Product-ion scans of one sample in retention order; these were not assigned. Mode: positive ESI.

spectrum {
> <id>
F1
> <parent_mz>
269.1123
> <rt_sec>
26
|mass/charge|rel. int.|
|---:|---:|
|182.0783|4|
|175.1217|4|
|166.0868|9|
|165.0536|12|
|147.0433|4|
|138.0459|5|
|137.0775|6|
|137.0457|100|
|136.0748|36|
|123.0441|11|
|119.0521|5|
|110.0719|4|
|86.0975|4|
|84.0819|4|
}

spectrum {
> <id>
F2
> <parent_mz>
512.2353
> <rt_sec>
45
|mass/charge|rel. int.|
|---:|---:|
|379.2022|14|
|361.1854|14|
|308.1255|53|
|290.1135|71|
|226.1176|13|
|222.0954|14|
|221.0916|95|
|205.1175|15|
|193.0977|28|
|187.1077|20|
|159.1119|55|
|141.1033|17|
|137.0805|11|
|136.0768|100|
}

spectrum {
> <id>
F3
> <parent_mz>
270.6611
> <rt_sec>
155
|mass/charge|rel. int.|
|---:|---:|
|251.1516|16|
|234.1233|14|
|224.1591|9|
|223.1575|26|
|190.1324|11|
|179.1343|6|
|178.1335|36|
|166.0594|11|
|122.0715|5|
|111.0725|12|
|110.0718|100|
|95.0618|5|
|93.0457|8|
|86.0999|8|
}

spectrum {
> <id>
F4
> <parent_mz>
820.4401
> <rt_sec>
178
|mass/charge|rel. int.|
|---:|---:|
|820.4419|100|
|629.3673|9|
|628.3653|24|
|600.3713|8|
|516.2842|15|
|515.2828|53|
|487.2853|7|
|417.2168|11|
|416.2144|54|
|398.2031|18|
|345.1770|7|
|309.1555|6|
|216.1354|10|
|129.1018|11|
}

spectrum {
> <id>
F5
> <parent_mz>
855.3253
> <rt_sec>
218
|mass/charge|rel. int.|
|---:|---:|
|855.3226|98|
|781.2978|15|
|780.2895|27|
|726.2772|31|
|540.1791|50|
|412.1403|21|
|411.1377|100|
|316.1506|35|
|308.0914|23|
|298.1404|35|
|270.1437|15|
|233.0949|17|
|231.0441|26|
|199.0708|17|
}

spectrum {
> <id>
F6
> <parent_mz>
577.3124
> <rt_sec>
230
|mass/charge|rel. int.|
|---:|---:|
|472.7506|11|
|258.1447|14|
|249.1618|10|
|240.1352|17|
|229.1152|18|
|219.0788|10|
|201.1183|16|
|187.1061|16|
|143.1173|17|
|136.0756|29|
|129.1016|100|
|117.0653|10|
|86.0983|58|
|84.0828|12|
}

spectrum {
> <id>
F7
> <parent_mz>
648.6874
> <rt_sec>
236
|mass/charge|rel. int.|
|---:|---:|
|618.3330|24|
|557.2581|37|
|326.1703|56|
|316.1516|27|
|242.1152|25|
|224.1026|25|
|213.0877|89|
|201.1231|40|
|199.1821|25|
|185.0917|48|
|177.0876|33|
|173.1286|100|
|129.1017|30|
|70.0665|35|
}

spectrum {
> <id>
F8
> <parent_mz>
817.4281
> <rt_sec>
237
|mass/charge|rel. int.|
|---:|---:|
|489.7826|19|
|427.2585|29|
|373.2085|100|
|337.1888|27|
|309.1940|18|
|308.2007|35|
|280.1666|22|
|212.1025|28|
|189.1212|22|
|185.0914|49|
|169.0990|33|
|167.0825|24|
|129.1015|23|
|86.0978|27|
}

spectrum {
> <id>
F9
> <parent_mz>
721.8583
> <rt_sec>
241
|mass/charge|rel. int.|
|---:|---:|
|721.8582|31|
|663.8226|6|
|663.3231|4|
|613.3427|7|
|409.2395|4|
|364.1494|5|
|281.1511|8|
|277.1175|14|
|223.1082|6|
|159.0927|10|
|141.1025|5|
|137.0797|7|
|136.0754|100|
|129.1010|13|
}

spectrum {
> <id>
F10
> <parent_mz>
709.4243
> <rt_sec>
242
|mass/charge|rel. int.|
|---:|---:|
|594.3676|26|
|537.3238|24|
|480.2842|40|
|443.2684|22|
|442.2689|100|
|419.1643|25|
|381.2140|20|
|310.2124|36|
|298.1799|22|
|232.1285|66|
|211.1449|77|
|183.1494|97|
|133.0617|60|
|129.1019|61|
}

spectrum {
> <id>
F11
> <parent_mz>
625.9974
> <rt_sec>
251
|mass/charge|rel. int.|
|---:|---:|
|624.0337|18|
|623.0318|100|
|622.0308|17|
|559.0233|4|
|541.0085|9|
|540.0065|5|
|478.9920|4|
|477.9864|3|
|455.9892|2|
|175.1084|4|
|129.1016|6|
|120.0808|6|
|86.0979|3|
|84.0813|3|
}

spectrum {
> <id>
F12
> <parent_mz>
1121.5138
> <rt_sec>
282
|mass/charge|rel. int.|
|---:|---:|
|1121.5095|100|
|688.3366|11|
|631.3165|7|
|590.2753|8|
|532.2460|12|
|492.2096|10|
|491.2090|19|
|434.1858|7|
|419.1629|18|
|326.1268|5|
|316.1525|7|
|303.1446|33|
|298.1386|6|
|269.1055|5|
}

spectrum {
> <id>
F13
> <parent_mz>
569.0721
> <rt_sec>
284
|mass/charge|rel. int.|
|---:|---:|
|347.2332|17|
|303.1013|27|
|215.1375|46|
|201.1244|31|
|200.1395|17|
|197.1285|28|
|174.0579|24|
|173.1283|100|
|146.0637|70|
|129.1013|82|
|104.0542|43|
|102.0564|41|
|86.0974|40|
|84.0817|20|
}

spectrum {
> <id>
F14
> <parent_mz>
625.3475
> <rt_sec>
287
|mass/charge|rel. int.|
|---:|---:|
|623.0323|27|
|622.0291|100|
|559.0172|1|
|558.0164|5|
|541.0094|2|
|540.0052|13|
|477.9895|5|
|475.9936|3|
|455.9902|2|
|415.9719|2|
|413.9755|2|
|393.9701|3|
|351.9595|1|
|331.9529|2|
}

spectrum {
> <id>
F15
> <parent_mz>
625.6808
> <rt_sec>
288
|mass/charge|rel. int.|
|---:|---:|
|624.0324|15|
|623.0317|85|
|622.0289|100|
|559.0237|4|
|558.0161|6|
|541.0089|7|
|540.0060|17|
|477.9880|7|
|475.9949|4|
|455.9869|4|
|415.9725|4|
|413.9823|3|
|393.9710|6|
|331.9520|2|
}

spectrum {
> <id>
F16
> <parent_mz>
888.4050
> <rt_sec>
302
|mass/charge|rel. int.|
|---:|---:|
|800.3367|26|
|730.2957|16|
|729.2957|38|
|631.2288|23|
|630.2258|76|
|518.1432|27|
|517.1407|100|
|499.1322|26|
|402.1144|29|
|360.1043|43|
|342.0924|18|
|284.1991|21|
|273.0723|21|
|245.0776|31|
}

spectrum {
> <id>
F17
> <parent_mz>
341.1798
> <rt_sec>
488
|mass/charge|rel. int.|
|---:|---:|
|341.1786|100|
|251.0979|5|
|206.0574|4|
|193.0522|6|
|189.0435|3|
|183.0306|4|
|128.9867|3|
|105.0016|6|
}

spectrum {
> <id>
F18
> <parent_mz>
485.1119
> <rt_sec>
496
|mass/charge|rel. int.|
|---:|---:|
|485.1118|100|
|226.0440|4|
}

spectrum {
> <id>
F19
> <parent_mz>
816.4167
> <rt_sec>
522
|mass/charge|rel. int.|
|---:|---:|
|677.2377|3|
|492.4892|5|
|487.1747|8|
|446.1424|8|
|325.1151|21|
|209.2110|4|
|208.2067|18|
|185.0806|4|
|184.0731|100|
|140.0465|23|
}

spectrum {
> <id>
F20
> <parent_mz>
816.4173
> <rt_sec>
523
|mass/charge|rel. int.|
|---:|---:|
|677.2216|5|
|492.4798|5|
|487.1696|6|
|446.1465|6|
|326.1233|5|
|325.1160|30|
|284.0870|8|
|208.2040|27|
|185.0759|9|
|184.0733|100|
|168.0637|5|
|140.0469|31|
}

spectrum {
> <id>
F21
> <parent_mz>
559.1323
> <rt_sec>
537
|mass/charge|rel. int.|
|---:|---:|
|559.1321|100|
|301.0591|3|
}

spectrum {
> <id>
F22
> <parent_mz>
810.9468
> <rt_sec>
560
|mass/charge|rel. int.|
|---:|---:|
|556.1870|6|
|521.5176|11|
|520.5087|26|
|502.4983|7|
|407.1661|8|
|254.2469|6|
|236.2377|28|
|209.2086|6|
|208.2052|19|
|204.0864|57|
|186.0761|19|
|184.0734|100|
|138.0548|14|
|126.0552|31|
}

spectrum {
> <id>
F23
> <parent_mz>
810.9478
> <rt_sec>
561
|mass/charge|rel. int.|
|---:|---:|
|521.5124|6|
|520.5078|13|
|502.4993|5|
|366.1418|8|
|236.2353|12|
|208.2055|26|
|204.0864|38|
|196.2074|5|
|186.0759|14|
|185.0774|5|
|184.0735|100|
|168.0660|5|
|138.0546|6|
|126.0553|19|
}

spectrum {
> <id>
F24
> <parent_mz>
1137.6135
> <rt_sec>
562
|mass/charge|rel. int.|
|---:|---:|
|854.4415|64|
|853.9460|60|
|818.9276|32|
|818.4288|39|
|800.3946|44|
|762.3870|44|
|761.8880|39|
|701.3284|42|
|696.8387|34|
|696.3380|45|
|474.2035|44|
|375.1328|48|
|279.1708|100|
|86.0977|53|
}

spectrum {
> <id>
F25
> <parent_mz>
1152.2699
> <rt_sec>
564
|mass/charge|rel. int.|
|---:|---:|
|865.4479|19|
|800.3929|25|
|701.3298|39|
|588.2464|20|
|474.1978|40|
|446.2045|37|
|376.1343|19|
|375.1344|100|
|327.2050|18|
|261.0914|47|
|233.0953|30|
|120.0826|16|
|104.0534|26|
|86.0978|29|
}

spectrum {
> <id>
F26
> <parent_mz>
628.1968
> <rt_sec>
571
|mass/charge|rel. int.|
|---:|---:|
|492.4802|29|
|474.4663|23|
|371.1020|23|
|359.0305|23|
|357.0681|19|
|356.0706|45|
|355.0693|100|
|300.0636|15|
|299.0637|38|
|285.0089|39|
|281.0499|15|
|225.0412|26|
|223.0634|77|
|208.2059|17|
}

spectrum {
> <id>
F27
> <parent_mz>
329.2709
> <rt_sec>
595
|mass/charge|rel. int.|
|---:|---:|
|236.2379|7|
|209.2070|6|
|208.2063|61|
|185.0765|6|
|184.0726|100|
|124.9991|19|
|110.0967|3|
|86.0973|6|
}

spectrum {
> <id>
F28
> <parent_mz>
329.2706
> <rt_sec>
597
|mass/charge|rel. int.|
|---:|---:|
|284.2987|5|
|236.2378|5|
|209.2107|4|
|208.2073|55|
|185.0790|5|
|184.0732|100|
|125.0006|28|
|86.0966|10|
|82.0657|4|
}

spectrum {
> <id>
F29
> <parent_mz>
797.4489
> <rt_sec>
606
|mass/charge|rel. int.|
|---:|---:|
|797.4515|22|
|660.5067|4|
|659.5019|9|
|621.4437|3|
|620.4389|6|
|373.2721|3|
|307.9843|6|
|306.9818|17|
|305.9805|100|
|303.9912|5|
|184.0730|79|
|146.9820|5|
|104.1065|6|
|86.0977|4|
}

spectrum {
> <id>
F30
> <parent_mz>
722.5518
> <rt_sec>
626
|mass/charge|rel. int.|
|---:|---:|
|722.5536|100|
|582.4932|2|
|581.4959|7|
|386.2726|4|
|385.2771|4|
|362.2524|1|
|359.2582|3|
|277.2487|1|
|251.2387|2|
|238.2543|1|
|208.2084|1|
|184.0734|8|
|121.1022|2|
|97.1025|2|
}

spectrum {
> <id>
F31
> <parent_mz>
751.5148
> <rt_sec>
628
|mass/charge|rel. int.|
|---:|---:|
|749.5756|5|
|748.5646|6|
|611.4901|12|
|610.4907|37|
|609.4882|100|
|607.5106|6|
|388.2907|3|
|387.2886|12|
|385.2731|5|
|299.2606|6|
|225.2223|4|
|184.0733|37|
|131.0850|5|
|109.1007|3|
}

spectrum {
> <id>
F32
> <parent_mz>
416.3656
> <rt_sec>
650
|mass/charge|rel. int.|
|---:|---:|
|416.3648|17|
|205.1216|2|
|192.1096|3|
|191.1073|18|
|177.0915|3|
|165.0901|1|
|164.0841|3|
|152.0811|12|
|151.0749|100|
|150.0680|20|
|138.0681|2|
|137.0610|2|
|123.0805|3|
|122.0736|3|
}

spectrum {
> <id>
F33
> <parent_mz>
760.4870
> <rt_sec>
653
|mass/charge|rel. int.|
|---:|---:|
|760.4873|4|
|624.5078|24|
|623.5031|100|
|620.4720|3|
|619.4724|5|
|393.3049|3|
|359.2552|4|
|339.2904|35|
|328.2643|9|
|265.2546|6|
|184.0733|6|
|164.0059|3|
|121.1005|3|
|119.0865|3|
}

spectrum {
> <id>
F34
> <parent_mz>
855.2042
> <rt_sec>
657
|mass/charge|rel. int.|
|---:|---:|
|855.2056|100|
|669.4903|6|
|371.0993|10|
|361.0324|6|
|359.0246|14|
|357.0711|19|
|356.0708|9|
|355.0739|24|
|299.0599|13|
|286.0106|8|
|223.0652|9|
|185.0758|8|
|184.0732|72|
|149.0450|7|
}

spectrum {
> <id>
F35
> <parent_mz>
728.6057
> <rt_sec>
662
|mass/charge|rel. int.|
|---:|---:|
|711.5966|6|
|710.5994|6|
|661.4785|9|
|586.4880|6|
|585.4930|9|
|549.5424|5|
|548.5386|25|
|530.5345|7|
|518.5316|5|
|226.2155|16|
|209.2119|16|
|208.2063|100|
|196.2043|13|
|184.0732|46|
}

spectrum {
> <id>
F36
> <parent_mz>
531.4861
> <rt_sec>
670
|mass/charge|rel. int.|
|---:|---:|
|531.4857|100|
|529.3744|4|
}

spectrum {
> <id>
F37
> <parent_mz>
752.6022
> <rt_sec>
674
|mass/charge|rel. int.|
|---:|---:|
|752.6021|100|
|689.5001|2|
|688.4995|3|
|687.4947|7|
|594.5882|4|
|576.5698|6|
|228.2294|3|
|184.0732|8|
}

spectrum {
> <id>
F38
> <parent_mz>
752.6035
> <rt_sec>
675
|mass/charge|rel. int.|
|---:|---:|
|752.5971|100|
|576.5739|6|
|184.0725|15|
}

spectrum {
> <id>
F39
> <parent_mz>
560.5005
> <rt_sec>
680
|mass/charge|rel. int.|
|---:|---:|
|560.5010|100|
|560.4180|1|
|560.3698|1|
|559.5189|10|
|559.3930|1|
}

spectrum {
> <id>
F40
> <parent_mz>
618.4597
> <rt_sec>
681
|mass/charge|rel. int.|
|---:|---:|
|562.5082|9|
|561.5051|34|
|560.5010|100|
|558.0121|9|
|540.0048|33|
|477.9897|12|
|475.9891|8|
|455.9876|7|
|415.9716|4|
|393.9686|6|
|373.9680|4|
|331.9552|4|
|269.9375|3|
|80.9496|8|
}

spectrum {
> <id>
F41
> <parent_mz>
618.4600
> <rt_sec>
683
|mass/charge|rel. int.|
|---:|---:|
|616.5880|5|
|615.5783|12|
|562.5071|8|
|561.5045|38|
|560.5004|100|
|558.0165|19|
|540.0049|37|
|477.9929|11|
|455.9846|9|
|393.9745|6|
|331.9523|6|
|269.9328|5|
|82.9468|5|
|80.9503|8|
}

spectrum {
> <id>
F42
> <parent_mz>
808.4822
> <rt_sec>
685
|mass/charge|rel. int.|
|---:|---:|
|808.4850|100|
|805.5602|5|
|671.5043|6|
|649.5173|4|
|637.4816|7|
|552.2397|5|
|487.2224|7|
|480.2482|4|
|373.2128|7|
|185.9902|4|
|185.0760|9|
|184.0733|95|
|167.9792|8|
|164.0077|4|
}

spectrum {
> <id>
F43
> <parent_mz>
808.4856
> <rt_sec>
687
|mass/charge|rel. int.|
|---:|---:|
|808.4865|100|
|805.5499|6|
|765.4405|3|
|671.4935|4|
|637.4765|3|
|553.2565|3|
|552.2480|4|
|487.2193|5|
|480.2498|4|
|373.2163|4|
|185.0762|8|
|184.0732|63|
|167.9807|6|
|164.0074|4|
}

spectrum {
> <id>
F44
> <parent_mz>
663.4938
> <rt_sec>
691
|mass/charge|rel. int.|
|---:|---:|
|663.4882|100|
|136.0607|7|
}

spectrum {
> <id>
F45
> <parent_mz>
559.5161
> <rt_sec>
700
|mass/charge|rel. int.|
|---:|---:|
|559.5175|100|
|557.5037|6|
}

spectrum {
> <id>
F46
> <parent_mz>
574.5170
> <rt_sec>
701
|mass/charge|rel. int.|
|---:|---:|
|574.5169|100|
|573.4998|5|
|573.3826|2|
}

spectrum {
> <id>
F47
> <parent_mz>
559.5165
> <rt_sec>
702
|mass/charge|rel. int.|
|---:|---:|
|559.5172|100|
|557.5027|3|
}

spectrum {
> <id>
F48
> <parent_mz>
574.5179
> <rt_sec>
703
|mass/charge|rel. int.|
|---:|---:|
|574.5178|100|
|208.2051|3|
}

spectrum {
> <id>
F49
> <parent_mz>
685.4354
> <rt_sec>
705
|mass/charge|rel. int.|
|---:|---:|
|685.4352|100|
}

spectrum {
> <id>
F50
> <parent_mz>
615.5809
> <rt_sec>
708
|mass/charge|rel. int.|
|---:|---:|
|615.5792|100|
}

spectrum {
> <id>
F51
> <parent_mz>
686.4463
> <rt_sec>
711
|mass/charge|rel. int.|
|---:|---:|
|686.4431|100|
|683.7192|3|
|671.1170|5|
|670.7737|3|
}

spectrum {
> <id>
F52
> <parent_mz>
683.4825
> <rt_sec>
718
|mass/charge|rel. int.|
|---:|---:|
|617.5011|10|
|616.5016|46|
|615.4945|100|
|301.2113|2|
|90.9780|4|
}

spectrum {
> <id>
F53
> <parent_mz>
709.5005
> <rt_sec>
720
|mass/charge|rel. int.|
|---:|---:|
|707.4887|17|
|706.4731|10|
|706.1349|8|
|705.8120|6|
|643.5185|10|
|642.5173|42|
|641.5106|100|
|589.4788|3|
}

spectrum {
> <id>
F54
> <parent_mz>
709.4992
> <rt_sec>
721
|mass/charge|rel. int.|
|---:|---:|
|707.4821|16|
|707.1434|5|
|706.8068|8|
|706.4764|19|
|706.1301|22|
|705.7996|23|
|643.5231|10|
|642.5193|55|
|641.5137|100|
|576.5235|6|
}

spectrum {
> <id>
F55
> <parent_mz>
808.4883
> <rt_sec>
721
|mass/charge|rel. int.|
|---:|---:|
|808.4864|100|
|769.4763|23|
|672.5001|11|
|671.4980|34|
|649.5151|11|
|641.5120|9|
|552.2425|6|
|487.2210|9|
|480.2505|7|
|373.2138|6|
|184.0738|29|
|167.9796|7|
|164.0090|26|
|120.9678|5|
}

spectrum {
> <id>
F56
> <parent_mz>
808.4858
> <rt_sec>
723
|mass/charge|rel. int.|
|---:|---:|
|808.4862|100|
|769.4727|17|
|672.5058|10|
|671.5017|33|
|650.5268|6|
|649.5172|12|
|552.2412|7|
|487.2213|9|
|373.2111|7|
|185.9897|6|
|184.0733|24|
|167.9780|7|
|164.0088|20|
|120.9662|14|
}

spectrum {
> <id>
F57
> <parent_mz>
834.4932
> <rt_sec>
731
|mass/charge|rel. int.|
|---:|---:|
|834.5009|100|
|767.4800|5|
|766.4800|6|
|553.2474|2|
|552.2454|5|
|506.2599|4|
|487.2219|5|
|463.2220|2|
|441.2412|2|
|374.2195|3|
|373.2115|8|
|327.2242|3|
|185.9905|5|
|167.9807|12|
}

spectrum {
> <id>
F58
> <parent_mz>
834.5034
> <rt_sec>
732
|mass/charge|rel. int.|
|---:|---:|
|834.5012|100|
|767.4751|4|
|766.4745|10|
|552.2531|4|
|506.2596|6|
|487.2222|7|
|441.2423|4|
|373.2110|6|
|327.2308|7|
|185.9918|5|
|167.9772|10|
}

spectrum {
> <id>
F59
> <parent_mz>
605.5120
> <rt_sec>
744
|mass/charge|rel. int.|
|---:|---:|
|605.5117|100|
|603.5487|2|
|603.4005|3|
|602.5419|4|
}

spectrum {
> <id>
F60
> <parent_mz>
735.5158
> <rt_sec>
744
|mass/charge|rel. int.|
|---:|---:|
|669.5285|17|
|668.5298|46|
|667.5281|100|
}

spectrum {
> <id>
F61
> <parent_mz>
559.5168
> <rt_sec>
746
|mass/charge|rel. int.|
|---:|---:|
|559.5167|100|
|559.4266|6|
}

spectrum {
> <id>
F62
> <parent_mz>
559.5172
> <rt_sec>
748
|mass/charge|rel. int.|
|---:|---:|
|559.5188|100|
|559.4549|4|
|559.3899|3|
}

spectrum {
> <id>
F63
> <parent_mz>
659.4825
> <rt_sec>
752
|mass/charge|rel. int.|
|---:|---:|
|602.5461|6|
|593.5037|6|
|592.4996|42|
|591.4926|100|
|590.5568|4|
|90.9771|7|
}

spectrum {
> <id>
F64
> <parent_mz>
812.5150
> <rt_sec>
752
|mass/charge|rel. int.|
|---:|---:|
|812.5165|80|
|809.4861|48|
|808.4870|14|
|770.4847|30|
|769.4815|48|
|673.5028|15|
|672.5076|56|
|671.4982|100|
|650.5232|20|
|649.5225|31|
|487.2165|12|
|441.2384|11|
|164.0087|65|
|120.9655|17|
}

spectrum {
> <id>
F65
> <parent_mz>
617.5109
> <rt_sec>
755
|mass/charge|rel. int.|
|---:|---:|
|617.5126|100|
|615.5678|12|
|540.0086|13|
|339.2146|7|
}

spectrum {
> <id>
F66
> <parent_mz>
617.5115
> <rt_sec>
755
|mass/charge|rel. int.|
|---:|---:|
|617.5096|100|
|615.5811|19|
|558.0115|11|
|540.0015|18|
|477.9848|21|
|475.9933|9|
}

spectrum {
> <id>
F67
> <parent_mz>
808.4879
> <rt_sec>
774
|mass/charge|rel. int.|
|---:|---:|
|808.4870|100|
|770.4804|11|
|769.4787|27|
|672.5048|19|
|671.5016|46|
|650.5219|6|
|649.5209|16|
|552.2449|7|
|487.2192|10|
|373.2117|8|
|185.9929|6|
|184.0738|20|
|164.0079|23|
|120.9659|10|
}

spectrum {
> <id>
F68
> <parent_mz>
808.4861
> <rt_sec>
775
|mass/charge|rel. int.|
|---:|---:|
|808.4865|100|
|770.4773|12|
|769.4779|31|
|672.5043|19|
|671.4984|44|
|650.5248|6|
|649.5178|15|
|487.2242|12|
|480.2452|8|
|373.2146|8|
|184.0737|22|
|167.9809|10|
|164.0090|23|
|120.9663|14|
}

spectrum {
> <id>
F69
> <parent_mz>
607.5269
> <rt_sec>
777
|mass/charge|rel. int.|
|---:|---:|
|607.5259|100|
|605.4175|13|
}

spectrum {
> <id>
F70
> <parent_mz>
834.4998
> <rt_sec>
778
|mass/charge|rel. int.|
|---:|---:|
|834.4998|100|
|832.4395|3|
|767.4827|5|
|766.4803|9|
|766.4318|3|
|552.2469|7|
|506.2578|3|
|487.2172|9|
|373.2134|6|
|185.9901|4|
|167.9787|5|
}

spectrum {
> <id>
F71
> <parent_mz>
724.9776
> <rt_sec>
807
|mass/charge|rel. int.|
|---:|---:|
|724.9725|11|
|713.9486|12|
|711.9498|21|
|704.9630|11|
|703.9628|43|
|702.9631|16|
|701.9624|100|
|683.9555|5|
|681.9534|11|
|622.0288|10|
|602.0184|5|
}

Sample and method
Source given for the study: food metagenome
Mass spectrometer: maXis
Extract: ethanol-water (19:1)
Setting: solid material, frozen
Method: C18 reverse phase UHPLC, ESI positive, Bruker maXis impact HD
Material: Shrimp_cooked_NS_as_to_cooking_method
Dataset: GFOP - Food - Beverage - Data set 1
